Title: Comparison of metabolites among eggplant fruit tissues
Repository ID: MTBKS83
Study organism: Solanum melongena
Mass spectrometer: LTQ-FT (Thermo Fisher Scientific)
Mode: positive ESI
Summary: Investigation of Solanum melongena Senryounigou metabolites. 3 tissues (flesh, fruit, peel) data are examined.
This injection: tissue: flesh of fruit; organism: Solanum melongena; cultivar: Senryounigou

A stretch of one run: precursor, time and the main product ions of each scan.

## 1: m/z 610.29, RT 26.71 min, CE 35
195.11 : 147
236.27 : 85
349.31 : 59
365.30 : 120
366.34 : 60
368.25 : 122
397.23 : 1000
398.30 : 245
436.16 : 152
448.24 : 993
449.29 : 259
450.35 : 39
577.35 : 260
578.37 : 74

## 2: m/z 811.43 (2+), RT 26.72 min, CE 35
666.12 : 182
680.12 : 607
681.11 : 100
722.41 : 81
736.64 : 1000
737.58 : 197
788.15 : 198
789.11 : 59
792.84 : 52
793.72 : 82
1065.59 : 70
1164.54 : 171
1165.64 : 99
1221.61 : 80

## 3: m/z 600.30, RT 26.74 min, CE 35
350.31 : 43
368.27 : 37
453.32 : 1000
454.30 : 245

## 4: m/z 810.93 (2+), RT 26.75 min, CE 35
665.87 : 99
666.58 : 101
680.08 : 642
681.15 : 105
722.41 : 93
723.12 : 82
736.63 : 1000
737.59 : 199
788.15 : 175
793.65 : 85
1065.56 : 91
1164.62 : 198
1165.58 : 118
1221.64 : 85

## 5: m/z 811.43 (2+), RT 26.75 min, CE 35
666.11 : 195
680.11 : 853
681.02 : 207
722.71 : 199
736.36 : 821
737.11 : 1000
787.89 : 145
788.56 : 164
793.20 : 125
1065.54 : 141
1164.54 : 298
1165.57 : 197
1221.66 : 115
1222.68 : 104

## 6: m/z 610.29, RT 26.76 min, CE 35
195.21 : 171
236.22 : 89
365.21 : 122
368.29 : 86
396.58 : 87
397.30 : 960
398.27 : 229
436.28 : 108
448.28 : 1000
449.30 : 201
450.33 : 44
577.32 : 236
578.40 : 84
592.31 : 54

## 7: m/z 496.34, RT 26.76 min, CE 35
184.09 : 452
185.20 : 23
478.36 : 1000
479.38 : 230

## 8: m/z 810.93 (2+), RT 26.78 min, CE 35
665.82 : 109
666.57 : 140
679.90 : 425
680.53 : 323
722.61 : 167
736.62 : 1000
737.40 : 183
738.04 : 77
788.14 : 147
793.26 : 70
1065.58 : 91
1164.58 : 227
1165.62 : 112
1221.63 : 83

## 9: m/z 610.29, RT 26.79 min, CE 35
195.12 : 149
236.22 : 76
365.18 : 138
366.29 : 50
368.27 : 129
395.60 : 37
396.64 : 75
397.30 : 970
398.31 : 221
436.17 : 135
448.24 : 1000
449.28 : 225
577.28 : 224
578.35 : 82

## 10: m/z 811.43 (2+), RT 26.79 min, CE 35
666.05 : 104
680.07 : 611
681.05 : 105
722.41 : 71
723.08 : 79
727.86 : 63
736.65 : 1000
737.50 : 149
788.06 : 121
793.39 : 60
1065.49 : 80
1164.61 : 160
1165.65 : 113
1221.62 : 88

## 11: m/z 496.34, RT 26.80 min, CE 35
184.19 : 438
478.37 : 1000
479.42 : 263

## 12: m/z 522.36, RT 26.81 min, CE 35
184.16 : 1000
185.17 : 40
504.39 : 522
505.50 : 136

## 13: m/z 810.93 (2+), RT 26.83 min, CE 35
666.19 : 160
680.07 : 604
680.95 : 147
722.72 : 168
727.62 : 66
736.58 : 1000
737.57 : 188
788.12 : 178
994.52 : 63
1065.47 : 92
1164.60 : 168
1165.60 : 101
1221.65 : 79
1222.74 : 61

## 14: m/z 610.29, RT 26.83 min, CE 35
195.08 : 169
236.16 : 81
365.19 : 125
366.26 : 51
368.20 : 130
397.26 : 1000
398.31 : 247
399.35 : 39
436.13 : 152
448.29 : 988
449.28 : 227
450.37 : 41
577.34 : 254
578.40 : 67

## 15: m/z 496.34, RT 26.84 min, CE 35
184.11 : 365
478.43 : 1000
479.56 : 197

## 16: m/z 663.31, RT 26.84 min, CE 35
255.14 : 54
417.26 : 40
435.35 : 146
453.20 : 541
454.16 : 27
471.19 : 1000
472.37 : 22
627.11 : 118
644.13 : 22
645.22 : 191

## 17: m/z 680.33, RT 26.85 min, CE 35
255.27 : 43
417.36 : 72
425.14 : 34
435.37 : 180
453.20 : 1000
471.21 : 957
563.39 : 32
609.28 : 139
626.59 : 41
627.35 : 197
628.52 : 42
644.65 : 142
645.32 : 544
662.93 : 120

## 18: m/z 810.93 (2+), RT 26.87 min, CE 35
666.14 : 246
679.87 : 485
680.59 : 464
722.61 : 281
736.38 : 925
737.17 : 1000
788.11 : 255
789.12 : 90
792.95 : 85
793.87 : 91
1065.50 : 106
1164.64 : 287
1165.62 : 189
1221.59 : 136

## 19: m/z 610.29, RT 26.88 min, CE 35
195.13 : 142
236.20 : 89
365.24 : 123
366.37 : 53
368.23 : 110
397.23 : 1000
398.28 : 241
399.33 : 42
436.20 : 133
437.26 : 40
448.27 : 924
449.29 : 234
577.29 : 237
578.41 : 62

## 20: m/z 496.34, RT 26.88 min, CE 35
184.13 : 408
185.15 : 29
478.36 : 1000
479.41 : 226

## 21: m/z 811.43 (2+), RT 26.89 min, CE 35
665.89 : 81
666.65 : 96
680.13 : 451
681.08 : 118
722.68 : 160
736.63 : 1000
737.66 : 202
788.17 : 137
789.10 : 56
793.25 : 76
1065.65 : 98
1164.62 : 179
1165.68 : 95
1221.61 : 57

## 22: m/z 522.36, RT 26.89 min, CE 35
184.15 : 1000
185.20 : 58
504.41 : 474
505.44 : 114

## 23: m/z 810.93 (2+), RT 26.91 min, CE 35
666.12 : 150
667.07 : 59
680.13 : 642
681.06 : 136
722.66 : 174
736.64 : 1000
737.59 : 196
788.21 : 141
793.64 : 74
1065.56 : 92
1164.63 : 202
1165.58 : 141
1221.57 : 94
1222.63 : 64

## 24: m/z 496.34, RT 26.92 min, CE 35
184.11 : 459
478.39 : 1000
479.41 : 227

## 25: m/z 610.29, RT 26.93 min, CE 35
195.10 : 176
236.29 : 83
365.25 : 153
368.20 : 131
396.64 : 88
397.30 : 942
398.30 : 264
399.36 : 40
436.21 : 148
448.28 : 1000
449.26 : 230
450.34 : 58
577.41 : 213
578.32 : 74

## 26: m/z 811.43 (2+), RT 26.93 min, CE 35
666.16 : 159
680.12 : 526
681.07 : 96
722.76 : 103
736.69 : 1000
737.63 : 156
788.13 : 190
789.19 : 52
793.51 : 94
1065.55 : 64
1164.61 : 197
1165.61 : 96
1166.56 : 52
1221.64 : 89

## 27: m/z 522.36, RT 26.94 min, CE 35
184.06 : 1000
185.10 : 45
504.43 : 471
505.50 : 126

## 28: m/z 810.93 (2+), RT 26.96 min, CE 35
665.88 : 95
666.55 : 150
680.12 : 563
680.96 : 85
722.63 : 153
727.57 : 58
736.64 : 1000
737.64 : 137
788.18 : 167
793.11 : 88
1065.55 : 96
1164.54 : 210
1165.67 : 116
1221.58 : 70

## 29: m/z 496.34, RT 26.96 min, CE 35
184.09 : 408
185.19 : 23
478.38 : 1000
479.44 : 263

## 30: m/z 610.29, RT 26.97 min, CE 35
195.08 : 162
236.12 : 83
365.17 : 135
366.28 : 54
368.20 : 133
397.23 : 1000
398.26 : 267
399.18 : 57
436.21 : 124
448.32 : 932
449.27 : 218
450.16 : 62
577.31 : 210
578.32 : 77

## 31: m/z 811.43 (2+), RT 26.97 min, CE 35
666.07 : 291
679.85 : 523
680.59 : 488
722.63 : 224
736.39 : 867
737.15 : 1000
788.14 : 277
789.17 : 111
793.67 : 137
1065.56 : 133
1066.52 : 98
1164.53 : 255
1165.58 : 160
1221.67 : 124

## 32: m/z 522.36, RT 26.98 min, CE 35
184.08 : 1000
185.12 : 60
504.41 : 438
505.44 : 103

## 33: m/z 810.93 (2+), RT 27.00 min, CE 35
666.02 : 160
667.01 : 49
679.85 : 352
680.57 : 324
722.60 : 219
736.62 : 1000
737.54 : 165
788.26 : 164
793.68 : 62
1065.50 : 83
1164.54 : 183
1165.56 : 104
1221.65 : 105
1222.58 : 68

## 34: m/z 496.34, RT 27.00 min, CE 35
184.10 : 465
478.43 : 1000
479.57 : 202

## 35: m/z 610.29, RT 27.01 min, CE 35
195.16 : 147
236.18 : 118
365.24 : 142
366.26 : 62
368.26 : 122
395.46 : 41
397.25 : 971
398.29 : 293
436.30 : 132
448.25 : 1000
449.24 : 250
577.31 : 271
578.32 : 80
592.32 : 44

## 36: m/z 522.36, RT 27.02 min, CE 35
184.11 : 1000
185.23 : 55
504.40 : 453
505.39 : 122

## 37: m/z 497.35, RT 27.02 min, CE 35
184.12 : 374
185.18 : 21
478.38 : 1000
479.42 : 283
480.43 : 37

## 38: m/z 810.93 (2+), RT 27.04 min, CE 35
666.18 : 246
680.14 : 640
681.10 : 121
722.72 : 188
736.66 : 1000
737.57 : 171
788.15 : 177
793.71 : 78
994.51 : 59
1065.52 : 83
1164.56 : 190
1165.58 : 106
1221.63 : 103
1222.67 : 54

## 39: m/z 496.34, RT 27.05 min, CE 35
184.15 : 437
185.17 : 24
478.38 : 1000
479.39 : 198

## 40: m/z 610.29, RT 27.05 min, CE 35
195.12 : 176
236.17 : 92
365.24 : 143
366.22 : 55
368.26 : 101
397.26 : 1000
398.38 : 210
399.36 : 41
436.23 : 126
437.25 : 38
448.32 : 971
449.29 : 286
577.35 : 256
578.32 : 78

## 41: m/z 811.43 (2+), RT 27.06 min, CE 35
665.92 : 150
666.53 : 158
680.11 : 1000
681.14 : 203
722.68 : 219
736.38 : 901
737.06 : 976
738.00 : 124
788.17 : 281
789.13 : 107
1065.51 : 109
1164.60 : 362
1165.65 : 172
1221.66 : 127

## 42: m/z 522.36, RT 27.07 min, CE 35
184.19 : 1000
185.25 : 36
504.45 : 519
505.57 : 138

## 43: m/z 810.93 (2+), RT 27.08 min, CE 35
665.93 : 61
666.70 : 90
680.10 : 514
681.04 : 120
722.42 : 97
723.33 : 84
736.66 : 1000
737.57 : 177
788.16 : 123
793.09 : 73
1065.57 : 66
1164.60 : 177
1165.54 : 133
1221.63 : 83

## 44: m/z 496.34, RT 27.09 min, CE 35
184.15 : 438
185.19 : 32
478.38 : 1000
479.45 : 247

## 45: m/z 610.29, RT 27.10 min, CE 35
195.11 : 130
236.27 : 81
365.22 : 114
366.24 : 57
368.22 : 110
397.28 : 1000
398.31 : 225
436.31 : 125
448.29 : 894
449.29 : 203
450.39 : 33
577.35 : 242
578.39 : 68
592.27 : 36

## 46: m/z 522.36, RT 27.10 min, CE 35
184.11 : 1000
185.19 : 40
503.45 : 21
504.43 : 515
505.50 : 117

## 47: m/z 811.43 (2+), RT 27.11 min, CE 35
665.92 : 85
666.66 : 116
680.06 : 510
681.05 : 118
722.71 : 137
736.66 : 1000
737.59 : 179
787.91 : 88
788.62 : 95
793.29 : 59
1065.52 : 69
1164.58 : 174
1165.61 : 104
1221.63 : 82

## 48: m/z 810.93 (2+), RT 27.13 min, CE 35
308.29 : 51
666.07 : 186
680.08 : 588
681.13 : 110
722.71 : 161
727.65 : 50
736.64 : 1000
737.60 : 130
787.85 : 86
788.54 : 100
1065.49 : 113
1164.59 : 195
1165.54 : 125
1221.66 : 90

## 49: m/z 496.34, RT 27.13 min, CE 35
184.10 : 465
478.44 : 1000
479.43 : 249

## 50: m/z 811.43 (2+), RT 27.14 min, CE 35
665.85 : 103
666.60 : 87
680.11 : 538
681.14 : 95
722.62 : 154
727.87 : 67
736.62 : 1000
737.71 : 232
788.20 : 157
793.56 : 76
1065.57 : 83
1164.60 : 182
1165.60 : 126
1221.65 : 72

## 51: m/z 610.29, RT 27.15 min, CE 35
195.10 : 180
236.26 : 86
365.20 : 128
366.34 : 38
368.21 : 116
397.29 : 1000
398.28 : 217
436.12 : 131
448.25 : 892
449.28 : 196
450.39 : 44
577.35 : 220
578.34 : 80
592.32 : 42

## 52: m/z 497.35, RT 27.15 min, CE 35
184.18 : 386
185.13 : 31
478.38 : 1000
479.42 : 263
480.48 : 57

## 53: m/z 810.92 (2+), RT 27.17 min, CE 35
665.87 : 188
666.59 : 212
680.18 : 977
681.21 : 163
722.64 : 253
736.40 : 725
737.10 : 1000
788.12 : 213
789.07 : 121
1065.55 : 133
1164.58 : 417
1165.65 : 166
1221.67 : 155
1222.64 : 123

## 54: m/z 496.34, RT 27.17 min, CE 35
184.16 : 421
185.15 : 27
478.44 : 1000
479.54 : 247

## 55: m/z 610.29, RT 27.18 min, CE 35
195.15 : 158
196.03 : 31
236.33 : 70
365.34 : 112
366.29 : 43
368.28 : 109
397.25 : 1000
398.33 : 237
399.36 : 52
436.27 : 145
448.29 : 923
449.33 : 252
577.35 : 249
578.36 : 71

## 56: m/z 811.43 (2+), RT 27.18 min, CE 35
666.14 : 123
680.08 : 652
681.08 : 90
722.42 : 78
723.10 : 103
727.80 : 82
736.66 : 1000
737.59 : 218
787.90 : 111
788.66 : 98
1065.50 : 96
1164.58 : 185
1165.58 : 110
1221.65 : 79

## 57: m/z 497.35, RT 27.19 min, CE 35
184.15 : 427
185.16 : 24
478.38 : 1000
479.39 : 257
480.44 : 25

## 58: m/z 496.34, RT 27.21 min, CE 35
184.13 : 399
478.37 : 1000
479.37 : 243

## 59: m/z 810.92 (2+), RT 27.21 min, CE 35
666.13 : 174
680.08 : 595
681.07 : 108
722.67 : 152
736.61 : 1000
737.57 : 182
787.94 : 106
788.62 : 113
793.02 : 65
1065.51 : 73
1164.61 : 194
1165.58 : 106
1221.62 : 89
1222.61 : 69

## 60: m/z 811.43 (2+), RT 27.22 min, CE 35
665.86 : 113
666.56 : 103
680.10 : 609
681.05 : 184
722.37 : 84
723.15 : 98
736.61 : 1000
737.52 : 262
788.12 : 177
793.18 : 78
1065.56 : 89
1164.62 : 214
1165.61 : 138
1221.64 : 110

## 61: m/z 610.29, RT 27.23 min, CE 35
195.15 : 138
236.25 : 93
365.20 : 98
368.36 : 85
396.53 : 97
397.28 : 1000
398.31 : 242
434.26 : 35
436.29 : 125
448.30 : 942
449.22 : 203
450.27 : 44
577.33 : 260
578.41 : 83

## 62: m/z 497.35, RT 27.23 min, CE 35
184.09 : 412
185.21 : 23
478.45 : 1000
479.43 : 256
480.44 : 36

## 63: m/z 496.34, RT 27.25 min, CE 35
184.16 : 373
478.42 : 1000
479.40 : 241

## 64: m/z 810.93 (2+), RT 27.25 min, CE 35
666.13 : 172
680.08 : 645
681.12 : 117
722.61 : 195
736.65 : 1000
737.61 : 182
788.10 : 194
793.45 : 71
1065.51 : 108
1066.58 : 62
1164.61 : 180
1165.60 : 113
1221.66 : 91
1222.64 : 64

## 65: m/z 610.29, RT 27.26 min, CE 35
195.15 : 159
236.30 : 94
365.19 : 129
366.28 : 40
368.16 : 119
369.30 : 33
397.21 : 1000
398.26 : 249
436.26 : 125
448.27 : 981
449.27 : 199
450.25 : 37
577.30 : 237
578.29 : 84

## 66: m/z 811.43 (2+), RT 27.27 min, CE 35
665.86 : 88
666.61 : 68
680.14 : 509
681.13 : 79
722.36 : 65
723.09 : 101
736.66 : 1000
737.64 : 137
788.16 : 104
793.29 : 109
1065.57 : 67
1164.58 : 156
1165.63 : 97
1221.57 : 82

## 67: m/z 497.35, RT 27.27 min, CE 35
184.11 : 371
185.17 : 20
478.36 : 1000
479.39 : 244
480.47 : 39

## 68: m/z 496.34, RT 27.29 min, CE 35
184.09 : 470
478.44 : 1000
479.43 : 237

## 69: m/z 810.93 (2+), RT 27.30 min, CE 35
665.85 : 113
666.62 : 87
680.14 : 595
681.11 : 74
722.67 : 145
723.50 : 66
736.65 : 1000
737.56 : 181
788.15 : 188
793.25 : 89
1065.55 : 72
1164.63 : 200
1165.65 : 99
1221.62 : 80

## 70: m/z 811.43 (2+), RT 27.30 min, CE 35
665.83 : 70
666.58 : 88
680.10 : 624
681.16 : 134
722.67 : 131
736.65 : 1000
737.46 : 147
738.15 : 77
788.08 : 182
793.75 : 89
1065.53 : 94
1164.57 : 182
1165.62 : 117
1221.57 : 83

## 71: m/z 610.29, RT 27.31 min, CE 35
195.17 : 163
236.19 : 68
365.14 : 124
366.41 : 39
368.28 : 107
397.17 : 1000
398.27 : 217
399.37 : 33
436.19 : 106
448.27 : 832
449.27 : 238
450.36 : 34
577.33 : 184
578.35 : 83

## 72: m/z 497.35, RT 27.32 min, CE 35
184.18 : 401
185.15 : 36
478.41 : 1000
479.39 : 226
480.45 : 31

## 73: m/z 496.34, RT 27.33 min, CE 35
184.17 : 418
185.16 : 24
478.42 : 1000
479.55 : 223

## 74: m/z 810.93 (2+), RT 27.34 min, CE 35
666.10 : 152
680.15 : 504
681.09 : 110
722.87 : 134
727.67 : 60
736.64 : 1000
737.63 : 173
788.33 : 129
793.15 : 43
793.76 : 48
1065.50 : 73
1164.68 : 169
1165.67 : 104
1221.74 : 57

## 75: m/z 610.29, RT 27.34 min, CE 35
195.17 : 174
236.16 : 90
365.24 : 124
366.31 : 57
368.30 : 127
396.60 : 75
397.31 : 1000
398.38 : 241
436.27 : 141
448.29 : 995
449.28 : 263
577.43 : 266
578.49 : 72
592.27 : 46

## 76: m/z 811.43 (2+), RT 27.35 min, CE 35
308.19 : 51
666.10 : 195
680.09 : 587
681.00 : 111
722.67 : 109
736.60 : 1000
737.63 : 208
788.18 : 199
994.63 : 48
1065.47 : 73
1164.57 : 210
1165.54 : 138
1221.71 : 71
1222.75 : 45

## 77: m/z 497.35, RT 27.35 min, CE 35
184.20 : 406
185.12 : 29
478.41 : 1000
479.41 : 265
480.42 : 40

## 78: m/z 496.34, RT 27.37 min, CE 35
184.22 : 414
185.27 : 24
478.39 : 1000
479.41 : 255

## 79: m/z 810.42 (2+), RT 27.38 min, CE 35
666.11 : 161
679.86 : 333
680.61 : 360
722.68 : 176
727.79 : 76
736.65 : 1000
737.58 : 198
788.19 : 200
793.24 : 95
1065.56 : 88
1164.55 : 189
1165.61 : 111
1221.66 : 72
1222.65 : 67

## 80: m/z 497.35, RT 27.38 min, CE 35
184.12 : 366
185.13 : 28
478.42 : 1000
479.43 : 217
480.49 : 31

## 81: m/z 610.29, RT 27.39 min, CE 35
195.11 : 172
236.23 : 90
365.17 : 114
366.33 : 54
368.34 : 88
397.23 : 920
398.27 : 256
434.24 : 42
436.21 : 107
448.29 : 1000
449.38 : 209
450.36 : 45
577.32 : 245
578.32 : 79

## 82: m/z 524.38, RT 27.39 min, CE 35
184.07 : 1000
185.17 : 69
472.29 : 56
504.37 : 362
505.47 : 176
506.48 : 714
507.54 : 171

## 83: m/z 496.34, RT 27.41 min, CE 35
184.08 : 397
478.35 : 1000
479.38 : 252

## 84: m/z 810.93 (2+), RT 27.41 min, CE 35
666.19 : 175
679.82 : 357
680.57 : 368
722.64 : 147
723.56 : 54
736.67 : 1000
737.53 : 225
788.07 : 153
793.42 : 65
1065.53 : 83
1164.65 : 192
1165.64 : 171
1221.65 : 71
1222.70 : 73

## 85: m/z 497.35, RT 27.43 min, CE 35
184.07 : 343
185.19 : 31
478.37 : 1000
479.36 : 237
480.46 : 30

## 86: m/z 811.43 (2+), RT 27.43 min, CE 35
665.98 : 92
666.62 : 78
680.06 : 569
681.09 : 126
722.45 : 86
723.07 : 85
736.67 : 1000
737.64 : 231
787.93 : 99
788.69 : 117
1065.54 : 81
1164.60 : 174
1165.62 : 109
1221.60 : 93

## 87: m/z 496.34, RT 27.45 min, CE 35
184.12 : 483
478.39 : 1000
479.42 : 214

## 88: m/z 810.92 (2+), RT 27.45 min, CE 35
665.87 : 156
666.63 : 197
680.11 : 940
681.11 : 216
722.65 : 246
736.43 : 1000
737.14 : 868
788.10 : 281
793.67 : 144
994.44 : 84
1065.57 : 118
1164.58 : 297
1165.57 : 187
1221.58 : 142

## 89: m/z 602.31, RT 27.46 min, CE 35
352.32 : 47
370.25 : 34
455.32 : 1000
456.30 : 233

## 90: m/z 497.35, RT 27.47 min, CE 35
184.11 : 377
185.05 : 40
478.36 : 1000
479.45 : 249
480.44 : 42

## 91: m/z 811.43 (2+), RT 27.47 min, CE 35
666.11 : 187
680.15 : 612
681.11 : 118
722.68 : 155
727.79 : 53
736.65 : 1000
737.63 : 196
788.18 : 162
793.45 : 79
1065.56 : 95
1164.63 : 191
1165.71 : 107
1221.57 : 78
1222.64 : 60
